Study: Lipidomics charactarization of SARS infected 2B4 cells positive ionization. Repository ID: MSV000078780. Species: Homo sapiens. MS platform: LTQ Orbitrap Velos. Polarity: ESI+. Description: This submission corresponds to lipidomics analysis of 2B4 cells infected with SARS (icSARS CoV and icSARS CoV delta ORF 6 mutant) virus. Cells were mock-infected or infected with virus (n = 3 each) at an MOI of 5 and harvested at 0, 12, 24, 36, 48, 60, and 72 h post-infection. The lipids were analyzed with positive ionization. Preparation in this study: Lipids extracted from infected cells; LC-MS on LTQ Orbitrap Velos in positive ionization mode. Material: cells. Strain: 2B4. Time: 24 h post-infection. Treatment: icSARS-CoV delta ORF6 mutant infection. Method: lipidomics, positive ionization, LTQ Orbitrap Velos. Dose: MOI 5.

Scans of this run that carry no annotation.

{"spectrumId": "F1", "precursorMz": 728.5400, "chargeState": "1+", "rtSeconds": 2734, "peak_mz": [363.2841, 364.2581, 365.2487, 366.2386, 587.5483, 669.4940, 710.5682], "h": [15, 81, 100, 45, 17, 9, 26]}

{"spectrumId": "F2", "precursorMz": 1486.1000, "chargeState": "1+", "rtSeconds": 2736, "peak_mz": [577.6516, 692.5496, 706.6606, 716.7168, 717.7550, 718.7130, 720.6207, 744.8907, 768.1398, 768.7708, 770.7003, 782.8369, 783.6648, 794.7446], "h": [32, 27, 18, 15, 15, 67, 13, 24, 13, 100, 34, 15, 13, 32]}

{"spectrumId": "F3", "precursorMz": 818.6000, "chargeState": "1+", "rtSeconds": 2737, "peak_mz": [184.0536, 550.3779, 633.6552, 677.6136, 758.5991, 759.5912, 801.5176], "h": [100, 10, 17, 37, 12, 11, 18]}

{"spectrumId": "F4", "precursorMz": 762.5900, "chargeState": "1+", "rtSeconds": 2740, "peak_mz": [184.0376, 185.0141, 186.0553, 378.2935], "h": [100, 30, 10, 6]}

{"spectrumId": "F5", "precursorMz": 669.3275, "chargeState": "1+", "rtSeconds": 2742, "peak_mz": [277.2683, 295.2777, 339.9800, 652.2749], "h": [9, 80, 28, 100]}

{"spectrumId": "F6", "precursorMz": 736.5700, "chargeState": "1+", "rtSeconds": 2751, "peak_mz": [184.0717, 185.0752, 186.0759], "h": [100, 25, 11]}

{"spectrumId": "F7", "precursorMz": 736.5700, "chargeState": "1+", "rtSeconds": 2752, "peak_mz": [184.0058, 185.0004, 186.0051, 378.2525], "h": [100, 32, 14, 5]}

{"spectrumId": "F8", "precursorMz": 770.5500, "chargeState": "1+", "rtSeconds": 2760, "peak_mz": [184.0536, 627.6395, 628.6415, 629.5859], "h": [14, 8, 16, 100]}

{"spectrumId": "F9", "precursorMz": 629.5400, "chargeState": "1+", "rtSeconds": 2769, "peak_mz": [203.1632, 269.1989, 270.2028, 341.3131, 342.3155, 343.3154, 345.2642], "h": [4, 4, 5, 68, 100, 55, 5]}

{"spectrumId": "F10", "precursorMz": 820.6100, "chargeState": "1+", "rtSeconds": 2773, "peak_mz": [184.0116, 184.9884, 551.3338, 679.5825], "h": [100, 10, 6, 38]}

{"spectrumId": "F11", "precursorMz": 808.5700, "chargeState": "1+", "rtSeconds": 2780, "peak_mz": [184.0210, 625.5642, 653.5900, 749.5745], "h": [100, 12, 7, 61]}

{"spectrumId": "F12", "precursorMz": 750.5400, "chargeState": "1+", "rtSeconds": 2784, "peak_mz": [184.0147, 359.2436, 361.2534, 364.2567, 387.2659, 390.2729, 392.2896, 609.5560, 732.5593], "h": [8, 28, 15, 94, 39, 59, 100, 15, 37]}
